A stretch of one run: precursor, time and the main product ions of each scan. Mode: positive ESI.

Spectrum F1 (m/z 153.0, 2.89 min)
60.7: 50, 95.8: 9, 116.9: 100, 118.7: 36, 134.9: 38, 143.0: 44

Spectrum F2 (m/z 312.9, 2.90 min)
55.3: 64, 55.8: 52, 75.9: 37, 91.2: 48, 113.0: 61, 126.1: 37, 179.9: 33, 184.9: 48, 190.3: 46, 192.9: 35, 192.9: 41, 198.9: 34, 204.8: 47, 206.4: 35, 210.9: 32, 214.9: 48, 217.1: 35, 225.9: 29, 231.9: 43, 240.9: 44, 245.9: 39, 252.9: 33, 258.9: 83, 260.9: 51, 261.4: 47, 264.9: 29, 274.9: 30, 276.9: 51, 277.9: 36, 286.9: 30, 290.9: 77, 294.9: 100, 295.9: 51, 296.9: 40, 308.9: 39, 312.9: 93

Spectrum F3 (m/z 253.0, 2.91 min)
53.9: 26, 55.4: 16, 57.1: 24, 98.2: 18, 135.9: 16, 152.6: 17, 157.0: 24, 167.9: 34, 168.9: 23, 169.0: 17, 169.9: 19, 171.0: 18, 175.0: 15, 180.9: 19, 195.0: 19, 198.9: 19, 198.9: 56, 199.9: 17, 199.9: 21, 200.9: 16, 200.9: 18, 208.9: 27, 210.9: 17, 213.2: 17, 213.9: 17, 216.9: 89, 218.9: 20, 230.7: 19, 230.9: 23, 234.9: 100, 236.0: 53, 236.8: 19, 238.9: 18, 240.0: 27, 248.9: 17, 253.0: 31

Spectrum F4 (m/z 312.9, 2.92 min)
76.3: 34, 95.1: 37, 139.0: 33, 148.1: 32, 158.9: 36, 164.6: 27, 171.0: 33, 177.9: 41, 193.2: 33, 194.9: 48, 210.9: 34, 214.9: 26, 215.9: 36, 227.7: 35, 231.9: 29, 241.2: 28, 244.9: 32, 257.9: 26, 258.9: 41, 259.9: 35, 260.9: 27, 261.4: 50, 267.9: 48, 270.4: 41, 272.9: 30, 274.9: 30, 276.9: 54, 286.9: 37, 289.9: 36, 290.9: 51, 294.9: 100, 295.9: 36, 296.9: 29, 297.9: 29, 298.9: 29, 312.9: 35

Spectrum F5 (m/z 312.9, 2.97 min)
57.1: 31, 115.8: 30, 166.1: 34, 173.5: 38, 174.9: 26, 201.9: 24, 202.9: 23, 227.9: 28, 232.8: 21, 242.9: 21, 247.5: 38, 248.9: 11, 252.0: 44, 252.9: 33, 258.9: 66, 259.9: 26, 260.9: 27, 260.9: 29, 263.9: 29, 264.9: 36, 270.2: 30, 270.4: 33, 272.9: 25, 276.9: 87, 277.0: 27, 277.3: 19, 277.9: 90, 278.9: 25, 286.9: 32, 291.3: 39, 294.9: 100, 295.9: 30, 296.9: 28, 312.9: 22, 313.0: 8, 313.1: 23

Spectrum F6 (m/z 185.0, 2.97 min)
50.3: 25, 85.0: 24, 86.4: 25, 98.0: 32, 98.0: 29, 102.0: 26, 107.0: 65, 108.0: 29, 109.1: 41, 114.0: 26, 116.0: 34, 116.9: 28, 121.0: 25, 121.9: 28, 122.9: 24, 125.0: 59, 134.0: 93, 134.5: 28, 134.9: 28, 135.0: 28, 136.9: 34, 138.9: 31, 139.0: 55, 141.5: 36, 142.9: 28, 143.0: 100, 143.5: 31, 153.0: 25, 159.0: 28, 159.0: 39, 162.9: 32, 164.0: 29, 173.0: 29, 173.5: 26, 175.0: 36, 185.0: 23

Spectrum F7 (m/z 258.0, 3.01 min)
69.7: 32, 83.2: 52, 103.0: 27, 117.6: 36, 134.9: 57, 139.7: 58, 140.0: 38, 145.3: 33, 153.0: 40, 155.0: 22, 165.0: 17, 178.9: 46, 185.2: 46, 193.4: 32, 194.9: 35, 197.9: 43, 198.9: 31, 200.9: 35, 201.9: 52, 208.7: 23, 208.9: 58, 210.9: 32, 216.9: 41, 218.9: 43, 219.9: 31, 221.9: 43, 233.0: 48, 234.5: 40, 234.9: 100, 235.9: 36, 236.0: 41, 236.9: 37, 237.0: 43, 238.0: 40, 242.9: 34, 252.9: 35

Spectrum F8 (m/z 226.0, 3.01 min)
65.0: 29, 76.1: 39, 81.6: 33, 98.8: 36, 105.1: 24, 115.1: 17, 118.4: 38, 118.9: 50, 121.0: 22, 123.0: 38, 139.0: 31, 149.0: 32, 157.0: 100, 159.0: 39, 159.0: 25, 163.2: 10, 167.9: 25, 174.9: 23, 175.0: 58, 176.0: 31, 180.0: 31, 185.0: 38, 193.0: 30, 212.9: 34, 213.9: 39

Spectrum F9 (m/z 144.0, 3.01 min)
45.5: 10, 60.2: 35, 98.0: 100, 107.0: 40, 116.0: 94, 116.9: 92, 120.0: 98, 134.0: 33

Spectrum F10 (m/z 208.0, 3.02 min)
90.5: 33, 103.0: 25, 107.0: 65, 116.0: 14, 120.1: 12, 121.0: 52, 125.0: 52, 127.7: 18, 134.5: 66, 134.9: 44, 139.0: 100, 141.0: 44, 157.0: 42, 157.9: 44, 159.0: 42, 160.9: 17, 161.0: 26, 164.9: 64, 169.4: 49, 183.0: 57, 185.0: 41, 185.0: 40, 196.9: 51

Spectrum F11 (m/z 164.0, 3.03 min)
89.0: 43, 107.0: 37, 116.0: 100, 116.9: 38, 118.9: 14, 125.0: 65, 126.5: 32, 128.2: 33, 132.5: 24, 134.0: 75, 134.1: 5, 134.5: 49, 135.0: 30, 136.3: 15, 136.5: 33, 143.0: 43, 143.5: 38

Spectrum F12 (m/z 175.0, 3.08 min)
70.1: 31, 75.7: 22, 105.8: 27, 106.7: 25, 116.9: 19, 121.0: 21, 121.0: 31, 123.0: 38, 125.0: 28, 125.5: 29, 134.0: 35, 134.5: 31, 134.9: 27, 135.0: 30, 137.0: 28, 139.0: 100, 139.0: 24, 139.9: 11, 139.9: 49, 141.0: 20, 149.2: 8, 153.0: 17, 157.0: 65, 157.7: 4, 159.0: 27, 164.0: 42, 172.2: 25, 175.0: 98

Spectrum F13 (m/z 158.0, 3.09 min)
89.0: 38, 98.0: 64, 107.0: 100, 107.0: 25, 107.2: 11, 107.7: 11, 109.0: 26, 116.0: 35, 116.9: 25, 125.0: 27, 126.0: 28, 134.0: 78, 134.5: 36, 135.0: 53, 136.9: 16, 139.0: 29, 143.0: 27, 144.0: 37, 144.5: 34, 153.0: 39, 154.1: 11

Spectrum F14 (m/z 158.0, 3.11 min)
47.3: 34, 58.2: 17, 58.2: 29, 58.7: 37, 89.0: 20, 103.0: 31, 107.0: 33, 107.0: 30, 107.0: 7, 107.3: 6, 116.0: 60, 116.1: 7, 116.5: 17, 116.9: 10, 116.9: 28, 117.0: 22, 118.9: 11, 125.0: 76, 126.0: 11, 127.2: 11, 128.3: 6, 134.0: 81, 134.5: 38, 134.9: 18, 140.0: 25, 143.0: 100, 143.3: 5, 143.5: 31, 144.0: 23, 152.9: 15

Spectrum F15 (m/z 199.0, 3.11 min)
61.2: 28, 65.4: 35, 70.6: 29, 75.2: 25, 85.6: 20, 101.7: 29, 106.2: 28, 112.6: 30, 116.9: 19, 120.9: 22, 123.0: 30, 130.3: 22, 134.9: 18, 135.7: 24, 139.0: 79, 139.0: 24, 140.9: 26, 142.8: 19, 153.0: 21, 157.0: 55, 159.0: 98, 159.2: 21, 160.0: 21, 161.0: 25, 161.5: 19, 162.0: 25, 165.8: 19, 167.0: 32, 168.9: 10, 175.0: 100, 177.0: 13, 177.0: 33, 177.2: 9, 194.9: 22, 195.0: 29, 196.0: 25

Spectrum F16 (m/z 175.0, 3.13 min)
63.5: 35, 67.1: 34, 75.0: 20, 77.6: 41, 82.4: 41, 90.8: 23, 100.3: 32, 107.5: 30, 116.9: 40, 119.3: 26, 119.9: 42, 121.8: 23, 122.9: 32, 123.0: 34, 125.5: 36, 134.0: 34, 135.0: 37, 139.0: 80, 139.0: 42, 139.5: 45, 140.0: 33, 141.0: 15, 148.6: 39, 152.9: 33, 156.0: 34, 157.0: 100, 157.2: 12, 158.0: 34, 159.0: 35, 160.9: 43, 166.5: 28, 169.0: 24, 173.0: 9, 173.0: 33, 174.6: 28, 175.0: 92

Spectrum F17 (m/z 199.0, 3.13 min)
47.7: 31, 53.5: 25, 54.8: 31, 55.2: 25, 70.4: 20, 75.0: 24, 98.0: 22, 116.0: 19, 116.9: 45, 120.9: 54, 123.0: 47, 123.9: 25, 131.0: 21, 133.0: 21, 135.0: 23, 136.9: 25, 139.0: 62, 139.0: 24, 140.0: 22, 141.0: 40, 156.9: 19, 157.0: 100, 158.0: 25, 159.0: 68, 163.0: 18, 168.1: 20, 169.0: 20, 169.0: 19, 175.0: 41, 176.0: 27, 176.4: 19, 177.0: 19, 177.0: 30, 178.0: 19, 179.0: 21, 195.0: 24

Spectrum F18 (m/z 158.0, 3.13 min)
87.9: 24, 89.2: 15, 89.4: 61, 98.0: 42, 98.1: 34, 98.2: 27, 98.2: 18, 99.0: 36, 104.4: 43, 108.5: 56, 116.0: 40, 116.3: 29, 116.9: 39, 125.0: 42, 125.5: 43, 126.0: 67, 131.0: 63, 134.0: 83, 134.5: 62, 136.9: 31, 143.0: 100, 143.5: 53, 144.0: 61, 145.5: 46, 148.3: 17, 152.9: 28, 153.0: 30

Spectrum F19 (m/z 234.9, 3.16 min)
54.6: 20, 98.0: 22, 105.0: 23, 107.1: 30, 109.2: 19, 118.4: 22, 129.8: 25, 132.9: 30, 139.0: 26, 150.1: 24, 158.9: 24, 160.9: 22, 168.9: 27, 171.9: 28, 175.0: 26, 179.8: 19, 180.2: 22, 180.9: 31, 182.0: 20, 184.9: 27, 186.9: 19, 191.0: 21, 194.1: 17, 195.5: 28, 198.9: 66, 199.9: 24, 200.7: 18, 200.9: 23, 203.9: 26, 208.9: 24, 216.9: 73, 218.9: 51, 219.9: 26, 229.6: 30, 234.9: 100, 235.0: 34

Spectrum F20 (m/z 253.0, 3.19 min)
69.9: 16, 76.6: 20, 100.6: 16, 105.7: 15, 110.7: 19, 115.7: 17, 122.9: 16, 130.9: 15, 151.8: 17, 157.0: 22, 160.9: 22, 168.9: 15, 171.0: 21, 180.9: 17, 188.9: 16, 189.6: 22, 190.9: 26, 192.0: 22, 198.9: 44, 200.9: 48, 203.9: 15, 208.9: 32, 216.0: 20, 216.9: 68, 217.9: 17, 217.9: 16, 219.4: 22, 221.9: 18, 230.9: 16, 232.9: 25, 235.0: 100, 236.0: 17, 236.9: 16, 248.9: 15, 252.9: 16, 253.0: 38

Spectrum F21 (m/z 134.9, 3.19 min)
90.0: 56, 107.5: 40, 120.9: 31, 125.0: 100, 134.9: 46

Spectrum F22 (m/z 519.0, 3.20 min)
112.0: 60, 142.0: 56, 150.0: 56, 166.4: 72, 174.0: 57, 185.9: 57, 190.4: 59, 230.9: 67, 246.8: 89, 267.0: 65, 302.5: 57, 320.2: 69, 321.9: 100, 322.9: 72, 323.9: 72, 327.3: 85, 330.0: 58, 330.5: 63, 330.8: 59, 332.4: 64, 335.9: 60, 339.8: 72, 340.9: 58, 342.9: 57, 376.5: 72, 379.8: 67, 387.4: 74, 395.5: 68, 399.3: 67, 416.5: 59, 432.5: 65, 433.9: 65, 434.0: 59, 454.9: 84, 459.3: 67, 509.9: 86

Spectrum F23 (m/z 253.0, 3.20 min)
47.6: 20, 68.7: 19, 81.6: 18, 98.3: 18, 105.0: 16, 108.1: 15, 121.2: 14, 147.3: 17, 151.3: 17, 157.0: 17, 160.9: 14, 163.4: 23, 173.0: 19, 175.0: 16, 178.9: 20, 180.9: 17, 182.9: 17, 183.9: 15, 184.9: 17, 197.7: 14, 198.9: 100, 203.9: 19, 204.1: 21, 212.9: 17, 213.9: 18, 215.6: 20, 216.2: 16, 216.9: 70, 217.9: 17, 218.9: 17, 230.9: 20, 235.0: 85, 235.9: 19, 238.9: 17, 242.9: 16, 253.0: 25

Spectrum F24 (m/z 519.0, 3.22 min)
95.0: 72, 176.0: 96, 182.3: 74, 182.4: 63, 218.9: 60, 229.9: 71, 245.9: 87, 254.9: 73, 275.9: 68, 292.5: 62, 319.9: 60, 320.9: 60, 321.9: 100, 324.2: 65, 331.0: 69, 339.5: 68, 339.9: 68, 340.9: 63, 342.9: 83, 342.9: 60, 353.9: 67, 361.9: 69, 362.5: 95, 386.8: 81, 392.8: 77, 397.8: 67, 407.8: 63, 433.9: 92, 433.9: 63, 451.3: 73, 455.0: 60, 457.3: 68, 466.4: 81, 470.0: 59, 472.3: 74, 489.9: 71

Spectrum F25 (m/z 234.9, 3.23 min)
45.5: 31, 84.8: 21, 94.1: 20, 112.4: 35, 112.9: 35, 117.0: 41, 119.0: 20, 122.0: 22, 124.4: 30, 128.1: 26, 132.9: 29, 132.9: 30, 133.2: 24, 141.0: 23, 143.0: 23, 168.9: 25, 175.1: 17, 178.9: 25, 180.9: 22, 182.9: 37, 183.0: 21, 197.9: 25, 198.9: 74, 200.9: 23, 200.9: 29, 208.9: 35, 215.0: 26, 215.9: 30, 216.9: 19, 217.9: 25, 218.9: 27, 222.2: 26, 224.7: 22, 233.0: 26, 235.0: 100, 235.3: 24

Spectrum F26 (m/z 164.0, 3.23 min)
89.0: 30, 99.1: 19, 107.0: 44, 107.5: 35, 108.0: 38, 112.0: 51, 115.2: 21, 116.0: 76, 116.2: 28, 116.4: 32, 116.6: 6, 116.9: 20, 119.9: 38, 120.2: 20, 120.3: 17, 121.9: 24, 123.0: 26, 124.1: 39, 125.0: 89, 127.1: 35, 134.0: 100, 134.1: 35, 134.5: 38, 143.0: 43, 143.0: 29, 157.0: 26, 158.0: 19

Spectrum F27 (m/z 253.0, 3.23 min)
47.5: 11, 55.5: 11, 64.9: 18, 90.5: 12, 91.2: 14, 102.6: 13, 113.0: 10, 118.9: 17, 120.9: 13, 157.0: 14, 158.7: 14, 169.9: 10, 173.0: 15, 180.9: 36, 181.9: 22, 183.9: 12, 185.0: 13, 187.3: 17, 194.9: 13, 198.8: 10, 198.9: 67, 199.9: 26, 203.9: 13, 208.9: 10, 210.9: 10, 212.0: 13, 216.9: 62, 218.9: 22, 230.9: 10, 233.9: 16, 234.9: 100, 235.0: 14, 235.9: 13, 236.9: 19, 239.9: 17, 253.0: 22

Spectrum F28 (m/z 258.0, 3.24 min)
98.0: 57, 108.8: 35, 140.9: 49, 142.1: 6, 150.9: 36, 158.9: 47, 167.4: 35, 168.9: 28, 171.0: 47, 173.0: 39, 180.9: 33, 185.9: 32, 196.9: 35, 198.9: 71, 198.9: 16, 199.9: 22, 200.0: 43, 203.9: 38, 205.1: 8, 208.4: 51, 210.9: 26, 216.9: 51, 217.6: 22, 218.2: 54, 218.9: 38, 226.9: 41, 234.9: 100, 236.0: 20, 237.0: 27, 240.4: 39, 248.9: 25, 253.0: 50, 254.9: 25

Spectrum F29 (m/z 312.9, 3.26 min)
56.5: 27, 110.1: 33, 138.7: 37, 156.9: 23, 177.4: 28, 180.9: 28, 180.9: 35, 182.1: 25, 187.1: 25, 198.9: 24, 214.9: 24, 216.0: 26, 219.6: 25, 223.1: 30, 224.9: 25, 228.9: 24, 236.6: 26, 253.9: 24, 258.9: 71, 261.9: 26, 262.9: 29, 263.9: 50, 264.3: 24, 271.9: 34, 273.9: 33, 274.9: 24, 276.9: 47, 276.9: 25, 283.9: 25, 290.9: 59, 293.9: 27, 294.9: 72, 295.9: 73, 296.9: 66, 298.9: 37, 312.9: 100

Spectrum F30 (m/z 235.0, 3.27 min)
52.2: 22, 82.3: 22, 103.0: 21, 105.0: 22, 116.9: 17, 124.0: 20, 125.4: 18, 126.0: 27, 132.9: 18, 143.0: 20, 144.0: 24, 150.9: 18, 162.9: 24, 166.9: 25, 168.9: 22, 168.9: 34, 169.9: 25, 173.9: 21, 174.9: 21, 176.0: 29, 176.9: 23, 178.9: 18, 179.1: 19, 180.9: 46, 186.9: 27, 191.9: 23, 192.4: 18, 198.9: 63, 200.9: 24, 202.1: 22, 204.9: 19, 216.9: 20, 217.0: 23, 217.9: 20, 227.0: 25, 235.0: 100

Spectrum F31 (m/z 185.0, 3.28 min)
51.2: 25, 77.3: 36, 84.6: 28, 89.0: 42, 98.0: 31, 98.0: 24, 99.0: 36, 107.0: 67, 116.0: 34, 116.0: 29, 116.0: 28, 116.5: 33, 119.4: 28, 125.0: 52, 125.5: 38, 127.0: 31, 127.9: 25, 134.0: 100, 134.0: 42, 134.5: 27, 134.6: 25, 134.9: 31, 135.0: 27, 137.0: 39, 138.5: 36, 138.9: 57, 141.0: 23, 143.0: 27, 143.5: 25, 146.0: 36, 146.5: 31, 164.0: 39, 169.0: 26, 175.0: 23, 181.0: 24, 185.0: 27

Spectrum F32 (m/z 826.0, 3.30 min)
245.9: 16, 265.9: 28, 321.9: 32, 358.9: 22, 377.9: 29, 378.9: 24, 464.9: 14, 493.9: 19, 523.9: 22, 549.4: 4, 559.3: 45, 574.8: 23, 581.9: 22, 584.8: 10, 593.7: 29, 603.0: 47, 603.8: 21, 611.7: 26, 629.5: 10, 644.8: 15, 648.2: 30, 651.7: 26, 676.0: 20, 676.7: 26, 684.7: 24, 688.6: 31, 693.9: 28, 771.6: 11, 822.0: 16, 826.0: 100, 826.1: 26

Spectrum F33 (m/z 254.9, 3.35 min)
50.7: 21, 57.7: 29, 67.3: 22, 68.3: 27, 88.0: 30, 94.5: 22, 95.1: 22, 133.2: 23, 135.0: 23, 140.9: 22, 141.0: 25, 172.4: 22, 176.9: 27, 177.1: 29, 180.9: 37, 183.9: 25, 191.2: 26, 194.6: 21, 198.9: 73, 199.9: 25, 200.9: 26, 203.9: 30, 208.9: 24, 210.9: 24, 214.2: 27, 216.9: 84, 218.9: 22, 219.9: 23, 231.4: 30, 234.5: 26, 234.5: 25, 234.9: 100, 236.9: 22, 239.9: 26, 249.1: 21, 253.0: 95

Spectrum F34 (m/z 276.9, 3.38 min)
48.3: 31, 54.8: 48, 64.0: 34, 109.5: 31, 115.7: 30, 134.9: 34, 145.7: 27, 149.4: 29, 152.9: 69, 156.6: 25, 165.9: 32, 168.0: 38, 171.0: 29, 175.0: 35, 175.0: 45, 180.9: 62, 180.9: 39, 183.9: 30, 187.9: 34, 191.0: 38, 194.9: 42, 198.9: 73, 199.9: 88, 200.9: 41, 212.9: 53, 216.9: 34, 218.9: 27, 219.0: 48, 230.9: 33, 234.9: 100, 235.5: 34, 252.9: 39, 255.1: 29, 258.0: 44, 268.9: 35, 272.9: 25

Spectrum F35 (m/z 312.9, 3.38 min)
70.9: 21, 76.2: 27, 119.1: 24, 135.9: 20, 156.0: 20, 160.5: 25, 169.0: 18, 174.9: 22, 177.6: 30, 182.9: 23, 221.1: 18, 227.9: 24, 245.0: 16, 254.9: 22, 258.9: 17, 259.9: 30, 260.9: 22, 263.9: 27, 264.9: 18, 274.9: 21, 276.9: 43, 277.9: 25, 278.9: 26, 281.9: 21, 286.9: 19, 287.9: 19, 288.9: 27, 293.8: 18, 294.9: 100, 295.9: 21, 295.9: 17, 296.9: 20, 298.3: 16, 298.4: 23, 312.9: 14, 312.9: 20

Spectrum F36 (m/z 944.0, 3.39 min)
322.9: 48, 425.5: 31, 454.9: 29, 476.0: 45, 494.2: 5, 498.5: 35, 499.5: 54, 509.9: 26, 535.1: 18, 546.1: 31, 547.0: 21, 566.8: 27, 748.7: 36, 753.7: 12, 756.0: 29, 777.5: 15, 790.0: 26, 836.6: 29, 840.7: 28, 902.0: 28, 922.0: 12, 923.1: 23, 944.0: 100

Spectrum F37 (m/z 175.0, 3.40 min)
45.2: 15, 76.4: 7, 89.4: 39, 107.1: 24, 116.0: 46, 116.9: 36, 119.1: 18, 121.0: 27, 122.9: 44, 125.0: 32, 127.9: 34, 132.9: 13, 133.0: 27, 134.0: 18, 134.9: 61, 138.9: 40, 139.0: 68, 140.0: 28, 141.0: 31, 146.0: 27, 153.0: 20, 153.0: 32, 157.0: 100, 159.0: 33, 159.0: 37, 163.1: 13, 164.0: 26, 175.0: 60, 175.0: 7

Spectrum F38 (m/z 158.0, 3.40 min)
58.8: 24, 62.8: 16, 89.0: 34, 89.0: 12, 97.9: 5, 98.0: 15, 98.1: 10, 98.5: 29, 100.0: 9, 107.0: 23, 114.6: 22, 116.0: 26, 116.9: 45, 117.0: 24, 121.0: 22, 121.0: 17, 125.0: 28, 129.0: 22, 134.0: 100, 134.5: 28, 134.9: 17, 135.0: 24, 140.0: 20, 143.0: 52, 143.1: 5, 145.9: 8, 149.0: 18, 149.9: 24, 153.0: 22, 154.9: 6

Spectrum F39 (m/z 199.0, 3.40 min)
73.3: 22, 85.8: 21, 92.1: 15, 104.7: 17, 112.5: 20, 116.0: 16, 116.8: 22, 116.9: 23, 123.0: 37, 131.0: 25, 134.9: 17, 134.9: 20, 136.8: 19, 136.9: 20, 139.0: 35, 141.0: 40, 151.0: 15, 151.0: 15, 153.0: 28, 154.5: 27, 157.0: 51, 158.0: 19, 159.0: 33, 159.0: 17, 160.0: 18, 160.9: 15, 168.9: 17, 169.0: 26, 169.1: 19, 173.0: 16, 175.0: 100, 177.0: 58, 186.9: 18, 193.0: 26, 194.9: 15, 195.0: 21

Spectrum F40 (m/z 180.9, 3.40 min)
78.9: 56, 96.0: 46, 98.0: 37, 114.0: 100, 116.9: 32, 134.0: 46, 134.9: 30, 135.1: 32, 138.1: 46, 142.9: 36, 150.9: 53

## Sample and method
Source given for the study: Actinomyces
Acquired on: maXis
Data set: ICBG Stuffs Upload
Accession: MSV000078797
